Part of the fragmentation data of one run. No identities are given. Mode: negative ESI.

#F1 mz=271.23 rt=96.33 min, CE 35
major [33-100%]: 112.86; 228.71; 254.18
moderate [8-33%]: 128.02; 212.24; 214.03; 226.24; 227.14; 227.84; 230.86; 240.04; 255.02; 256.33
minor [0-8%]: 109.82; 155.13; 174.01; 235.84; 244.05; 253.05

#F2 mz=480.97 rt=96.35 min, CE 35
major [33-100%]: 230.96; 281.17; 463.15
moderate [8-33%]: 168.97; 212.87; 215.02; 233.10; 234.87; 399.43; 418.33; 419.35; 428.46; 434.35; 435.48; 437.22; 443.97; 444.98; 449.51; 462.20
minor [0-8%]: 295.34; 331.11; 403.98

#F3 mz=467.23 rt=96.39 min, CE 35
major [33-100%]: 449.31
moderate [8-33%]: 450.43
minor [0-8%]: 423.70; 452.35

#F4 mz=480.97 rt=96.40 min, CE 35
major [33-100%]: 449.48; 463.38
moderate [8-33%]: 168.97; 219.02; 229.01; 231.00; 281.07; 295.55; 331.03; 399.46; 421.66; 435.33; 437.36; 444.03; 462.44; 481.00
minor [0-8%]: 213.07; 321.51; 332.07; 400.08; 423.22; 444.92

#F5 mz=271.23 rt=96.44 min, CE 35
major [33-100%]: 227.95; 254.17
moderate [8-33%]: 215.63; 220.32; 226.48; 229.06; 255.19
minor [0-8%]: 92.69; 117.13; 200.89; 252.98

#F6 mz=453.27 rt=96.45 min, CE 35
major [33-100%]: 407.41
minor [0-8%]: 347.42; 391.34; 409.39; 434.94; 435.68

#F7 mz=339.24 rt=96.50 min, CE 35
major [33-100%]: 182.91; 271.20; 321.32
minor [0-8%]: 170.07; 183.99; 197.07; 225.25; 239.05; 245.29; 295.22; 303.19; 311.35; 323.26; 339.29

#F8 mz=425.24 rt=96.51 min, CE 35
major [33-100%]: 353.18; 363.51; 365.35; 381.22; 407.42
moderate [8-33%]: 139.05; 282.81; 306.98; 321.24; 343.42; 356.44; 357.69; 368.11; 371.37; 379.40; 381.91; 389.44; 397.62; 404.45; 406.45; 408.47
minor [0-8%]: 345.02

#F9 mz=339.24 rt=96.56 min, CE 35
major [33-100%]: 182.99; 271.32; 321.26
moderate [8-33%]: 183.99; 295.23; 323.34
minor [0-8%]: 169.97; 184.95; 197.06; 198.04; 212.09; 224.82; 239.04; 245.31; 275.32; 311.33; 339.36

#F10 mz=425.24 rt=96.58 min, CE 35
major [33-100%]: 407.34
moderate [8-33%]: 296.28; 327.42; 351.47; 363.40; 379.41; 381.57; 382.41; 389.38; 408.43
minor [0-8%]: 143.92; 261.34; 339.60; 345.25; 365.29; 371.24

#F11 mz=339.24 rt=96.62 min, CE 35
major [33-100%]: 182.97; 271.25; 321.31
moderate [8-33%]: 169.99; 323.12; 339.33
minor [0-8%]: 183.90; 197.07; 198.17; 225.09; 245.28; 268.11; 275.23; 293.36; 295.22; 307.27; 311.33

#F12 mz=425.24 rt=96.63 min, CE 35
major [33-100%]: 363.46; 407.30
moderate [8-33%]: 151.03; 255.94; 289.18; 339.32; 348.94; 365.43; 379.31; 380.34; 381.21; 408.67
minor [0-8%]: 155.22; 239.60; 316.77; 323.55; 335.24; 382.97; 383.72; 391.44; 396.40; 425.11

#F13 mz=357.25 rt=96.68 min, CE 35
major [33-100%]: 339.28
moderate [8-33%]: 341.23
minor [0-8%]: 171.13; 187.13; 201.10; 213.21; 215.23; 229.23; 243.24; 257.20; 259.33; 263.36; 269.33; 271.21; 273.08; 285.37; 296.90; 299.23; 301.33; 313.27; 315.26; 323.47

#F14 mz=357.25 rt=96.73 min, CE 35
major [33-100%]: 339.39
moderate [8-33%]: 285.24; 341.29
minor [0-8%]: 171.01; 187.14; 199.03; 201.14; 213.21; 215.11; 229.11; 243.09; 257.34; 263.33; 271.20; 273.30; 283.15; 299.24; 313.27; 315.38; 321.29; 323.31; 338.76

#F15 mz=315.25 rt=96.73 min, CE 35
major [33-100%]: 253.35; 297.25
minor [0-8%]: 221.15; 225.00; 271.35

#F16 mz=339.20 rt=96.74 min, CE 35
major [33-100%]: 182.99; 271.32; 321.30
moderate [8-33%]: 183.99; 295.34; 323.27
minor [0-8%]: 169.29; 197.08; 198.04; 211.40; 225.09; 241.20; 245.08; 253.23; 275.31; 277.34; 293.47; 311.44; 339.40

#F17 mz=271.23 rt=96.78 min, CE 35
major [33-100%]: 212.26; 220.07; 226.36; 228.20; 236.09; 242.21; 244.43
moderate [8-33%]: 92.93; 95.98; 168.02; 181.99; 189.81; 199.19; 211.40; 214.95; 215.97; 253.57; 254.95; 256.34

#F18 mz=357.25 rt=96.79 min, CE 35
major [33-100%]: 339.30
moderate [8-33%]: 341.21
minor [0-8%]: 171.10; 173.17; 200.98; 215.24; 229.33; 243.17; 257.23; 273.19; 285.38; 287.34; 297.39; 299.17; 313.09; 315.24; 323.26

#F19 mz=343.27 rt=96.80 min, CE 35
major [33-100%]: 325.32
minor [0-8%]: 281.37; 296.07; 297.19; 299.21; 299.94; 326.19; 327.16

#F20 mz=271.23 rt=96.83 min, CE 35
major [33-100%]: 227.99; 228.98; 254.15
moderate [8-33%]: 98.13; 194.00; 200.88; 210.32; 212.10; 224.24; 225.31; 255.01; 256.68
minor [0-8%]: 183.94; 210.97; 226.47; 229.99; 244.02

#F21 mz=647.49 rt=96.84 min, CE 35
major [33-100%]: 257.98; 503.15; 539.66; 575.38; 584.28; 629.19; 630.39
moderate [8-33%]: 286.95; 317.39; 321.02; 339.23; 353.42; 374.45; 400.28; 417.66; 453.04; 456.12; 566.01; 597.48; 601.16; 633.05; 647.46

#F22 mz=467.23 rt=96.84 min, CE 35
major [33-100%]: 449.34
moderate [8-33%]: 450.35
minor [0-8%]: 423.54; 448.56; 451.35

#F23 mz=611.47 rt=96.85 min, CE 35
major [33-100%]: 235.26; 281.38; 313.23; 575.38; 592.79; 593.49
moderate [8-33%]: 239.40; 277.29; 293.04; 298.98; 325.23; 339.36; 345.34; 355.49; 371.55; 385.37; 387.60; 547.56; 551.13; 553.06; 594.44; 611.15

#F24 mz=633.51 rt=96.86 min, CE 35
major [33-100%]: 597.49; 616.25
moderate [8-33%]: 271.35; 339.32; 503.24; 519.60; 565.40; 579.26; 587.06; 601.52; 615.07
minor [0-8%]: 254.28; 285.36; 289.39; 380.88; 394.72; 408.82; 414.12; 473.12; 527.31; 535.60; 588.89

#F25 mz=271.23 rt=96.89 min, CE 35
major [33-100%]: 254.11
moderate [8-33%]: 142.01; 151.96; 178.03; 190.96; 202.09; 219.76; 226.18; 228.02; 229.88; 231.32; 236.76; 255.05; 256.17
minor [0-8%]: 129.72; 160.76

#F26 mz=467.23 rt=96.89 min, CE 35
major [33-100%]: 449.32; 450.32
minor [0-8%]: 423.17; 451.43

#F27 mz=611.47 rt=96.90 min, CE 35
major [33-100%]: 235.30; 281.41; 329.26; 401.09; 593.51
moderate [8-33%]: 272.24; 279.92; 313.13; 345.06; 361.65; 379.11; 411.20; 429.52; 443.61; 527.43; 549.46; 565.24; 567.23; 573.27; 575.17; 592.47; 596.21

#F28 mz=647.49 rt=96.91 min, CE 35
major [33-100%]: 249.22; 611.43; 612.49; 629.35; 631.47
moderate [8-33%]: 206.94; 297.59; 350.00; 435.17; 523.37; 559.31; 564.14; 567.50; 580.05; 585.36; 590.36; 593.47; 594.70; 604.22; 609.31; 629.96; 647.32

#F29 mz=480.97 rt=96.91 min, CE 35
major [33-100%]: 281.19; 449.36; 462.41; 463.47
moderate [8-33%]: 169.12; 199.34; 231.03; 233.01; 271.20; 309.38; 331.08; 366.32; 410.25; 412.12; 413.10; 419.45; 424.80; 434.71; 435.81; 436.79; 437.47; 464.37

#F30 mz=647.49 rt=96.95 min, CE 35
major [33-100%]: 467.48; 503.53; 568.23; 601.54; 610.41; 611.23; 630.55; 647.32
moderate [8-33%]: 278.21; 309.11; 317.87; 329.29; 353.23; 365.15; 506.99; 519.16; 545.53; 587.71; 593.61; 600.53; 628.56; 629.20

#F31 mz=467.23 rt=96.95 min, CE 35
major [33-100%]: 449.36; 450.47
moderate [8-33%]: 448.71
minor [0-8%]: 423.29; 451.43

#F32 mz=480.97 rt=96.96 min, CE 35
major [33-100%]: 168.97; 231.01; 280.91; 331.14; 377.12; 412.59; 435.75; 436.55; 445.59; 462.31; 463.43
moderate [8-33%]: 213.29; 233.18; 309.18; 311.21; 347.75; 423.67; 437.48; 449.61; 451.65; 464.50; 465.22

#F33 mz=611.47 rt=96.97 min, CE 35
major [33-100%]: 235.42; 281.41; 593.24
moderate [8-33%]: 265.92; 313.37; 323.22; 339.47; 409.60; 439.42; 524.33; 538.85; 548.76; 549.83; 553.37; 555.41; 564.46; 565.09; 575.32; 594.33; 595.48
minor [0-8%]: 405.00; 463.40

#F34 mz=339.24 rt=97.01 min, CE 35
major [33-100%]: 183.02; 271.33; 321.31
moderate [8-33%]: 183.95; 323.29
minor [0-8%]: 118.83; 126.98; 128.91; 167.15; 169.81; 197.16; 198.07; 211.59; 225.25; 239.27; 275.35; 276.49; 277.62; 295.33; 311.30; 319.35; 339.36

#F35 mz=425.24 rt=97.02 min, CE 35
major [33-100%]: 407.25
moderate [8-33%]: 321.30; 337.34; 340.40; 357.20; 363.34; 367.12; 379.24; 380.34; 381.31; 389.37; 406.28; 407.89
minor [0-8%]: 179.32; 255.26; 273.06; 277.12; 325.25; 331.48; 353.39; 359.98; 393.28

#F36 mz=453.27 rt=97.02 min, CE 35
major [33-100%]: 407.40
moderate [8-33%]: 435.08
minor [0-8%]: 381.17; 390.88; 409.06; 417.17

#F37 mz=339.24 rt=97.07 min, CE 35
major [33-100%]: 183.04; 271.25; 321.23
moderate [8-33%]: 184.09; 311.23; 323.26
minor [0-8%]: 170.07; 197.05; 198.06; 210.96; 225.97; 245.12; 275.44; 277.15; 279.33; 285.18; 293.26; 294.91; 295.77; 297.36; 322.21; 339.26

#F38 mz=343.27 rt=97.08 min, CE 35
major [33-100%]: 325.29
minor [0-8%]: 243.12; 249.35; 281.12; 298.98; 311.33; 315.32; 327.49

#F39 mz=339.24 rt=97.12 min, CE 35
major [33-100%]: 182.98; 271.22; 321.27
moderate [8-33%]: 184.02; 275.34; 295.32; 323.23; 339.23
minor [0-8%]: 170.04; 197.07; 198.02; 239.13; 245.21; 253.26; 291.32; 296.26; 297.07; 311.30; 322.08

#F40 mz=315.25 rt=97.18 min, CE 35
major [33-100%]: 253.28; 297.25
minor [0-8%]: 205.12; 235.31; 255.40; 268.57; 271.24; 274.01; 279.14; 298.11; 299.38

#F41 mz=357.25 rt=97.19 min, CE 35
major [33-100%]: 339.26
moderate [8-33%]: 341.31
minor [0-8%]: 187.15; 199.06; 201.37; 203.07; 213.30; 215.00; 229.20; 243.19; 255.16; 257.22; 263.37; 269.36; 271.32; 285.12; 287.29; 295.06; 297.30; 299.16; 313.25; 323.33

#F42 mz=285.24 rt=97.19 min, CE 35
major [33-100%]: 267.12
moderate [8-33%]: 239.38; 241.20; 268.07
minor [0-8%]: 223.04; 225.34; 249.22; 265.40; 269.19

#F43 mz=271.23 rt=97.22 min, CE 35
major [33-100%]: 225.13; 253.21
moderate [8-33%]: 211.20; 226.95; 255.13
minor [0-8%]: 112.93; 139.27; 142.91; 177.07; 209.15; 213.06; 229.29; 235.32; 239.08; 243.17; 257.09

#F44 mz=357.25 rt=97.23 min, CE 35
major [33-100%]: 339.25
moderate [8-33%]: 229.13; 323.41; 341.35
minor [0-8%]: 187.02; 199.01; 213.18; 215.03; 243.28; 245.11; 255.32; 257.19; 263.21; 269.17; 271.18; 273.26; 283.29; 285.23; 297.24; 299.27; 313.14; 340.52

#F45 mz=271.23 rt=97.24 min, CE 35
major [33-100%]: 254.26; 255.03; 256.26
moderate [8-33%]: 133.09; 208.03; 210.18; 220.30; 226.42; 227.96; 242.17; 252.33
minor [0-8%]: 227.15; 236.13

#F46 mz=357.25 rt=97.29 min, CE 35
major [33-100%]: 339.32
moderate [8-33%]: 243.27; 323.42; 341.26
minor [0-8%]: 171.03; 185.27; 187.13; 201.18; 215.14; 229.28; 257.16; 263.17; 269.30; 271.36; 285.19; 297.30; 299.28; 313.20; 321.32; 325.48

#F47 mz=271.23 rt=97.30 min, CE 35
major [33-100%]: 131.08; 199.99; 225.92; 228.04; 254.14; 256.22
moderate [8-33%]: 116.71; 149.15; 170.00; 172.25; 188.20; 202.04; 220.09; 227.12; 228.78; 243.18; 255.41

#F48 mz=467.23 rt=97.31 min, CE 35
major [33-100%]: 449.36
moderate [8-33%]: 450.41
minor [0-8%]: 421.20; 423.50

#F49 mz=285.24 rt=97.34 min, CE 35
major [33-100%]: 267.14
moderate [8-33%]: 239.39; 241.18; 268.06
minor [0-8%]: 223.25; 249.29; 269.10

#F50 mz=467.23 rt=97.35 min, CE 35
major [33-100%]: 449.31
moderate [8-33%]: 450.40
minor [0-8%]: 451.38

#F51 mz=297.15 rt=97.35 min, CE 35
major [33-100%]: 253.23; 279.23
moderate [8-33%]: 183.07
minor [0-8%]: 169.99; 184.09; 196.98; 198.07; 212.04; 225.23; 227.12; 233.21; 237.23; 261.70; 297.26

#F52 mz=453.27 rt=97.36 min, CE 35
major [33-100%]: 407.43
moderate [8-33%]: 434.91
minor [0-8%]: 200.93; 379.66; 408.68; 409.59

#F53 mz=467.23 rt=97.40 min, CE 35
major [33-100%]: 449.29; 450.29
minor [0-8%]: 423.10; 451.45; 452.32

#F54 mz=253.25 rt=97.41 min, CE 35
major [33-100%]: 225.31; 235.23; 237.26
moderate [8-33%]: 209.31; 211.29
minor [0-8%]: 94.85; 148.74; 165.26; 169.23; 177.35; 191.08; 195.23; 216.84; 223.47; 224.15; 236.06; 237.97

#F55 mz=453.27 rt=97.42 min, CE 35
major [33-100%]: 407.46
moderate [8-33%]: 435.00
minor [0-8%]: 381.18; 391.47; 408.68; 415.35; 435.77

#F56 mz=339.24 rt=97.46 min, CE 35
major [33-100%]: 182.97; 321.24
moderate [8-33%]: 271.16; 295.30; 311.32; 323.32
minor [0-8%]: 119.04; 169.95; 184.00; 196.95; 198.15; 239.00; 245.36; 247.22; 253.28; 275.34; 277.44; 294.61; 296.21; 319.21; 322.24; 339.26

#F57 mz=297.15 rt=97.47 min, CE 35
major [33-100%]: 183.07; 253.23; 279.23
moderate [8-33%]: 184.04; 225.28
minor [0-8%]: 170.09; 197.05; 198.11; 213.38; 233.20; 251.32; 261.74; 280.05; 297.42

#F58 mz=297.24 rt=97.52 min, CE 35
major [33-100%]: 182.98; 253.28; 279.21
moderate [8-33%]: 184.00; 225.28
minor [0-8%]: 170.08; 197.09; 198.02; 199.00; 233.37; 237.22; 239.19; 254.30; 297.17

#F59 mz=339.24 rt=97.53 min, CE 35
major [33-100%]: 183.04; 321.27
moderate [8-33%]: 183.98; 295.10; 323.42; 339.28
minor [0-8%]: 169.90; 196.98; 198.21; 211.35; 212.28; 225.15; 239.37; 245.18; 253.25; 271.26; 277.19; 281.33; 311.32; 322.02

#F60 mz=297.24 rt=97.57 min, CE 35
major [33-100%]: 182.96; 253.26; 279.33
moderate [8-33%]: 184.00
minor [0-8%]: 96.84; 197.06; 198.14; 199.21; 225.13; 251.14; 254.03; 261.81; 280.29; 297.38

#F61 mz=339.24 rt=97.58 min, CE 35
major [33-100%]: 183.06; 321.23
moderate [8-33%]: 184.09; 323.37
minor [0-8%]: 170.12; 197.12; 198.17; 224.93; 226.02; 239.30; 243.78; 245.17; 271.29; 275.32; 277.35; 281.12; 295.18; 311.23; 322.23; 339.38

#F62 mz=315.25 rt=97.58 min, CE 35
major [33-100%]: 253.29; 297.29
minor [0-8%]: 215.00; 225.26; 235.45; 268.66; 269.55; 271.20; 279.36; 299.18; 315.16

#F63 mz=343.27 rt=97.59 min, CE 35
major [33-100%]: 325.31
minor [0-8%]: 197.11; 201.02; 255.14; 257.36; 285.01; 293.31; 297.00; 299.00; 307.19; 309.44; 311.24; 327.20; 343.60

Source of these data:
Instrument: LTQ-FT (Thermo Fisher Scientific)
This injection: blank or medium control
Title: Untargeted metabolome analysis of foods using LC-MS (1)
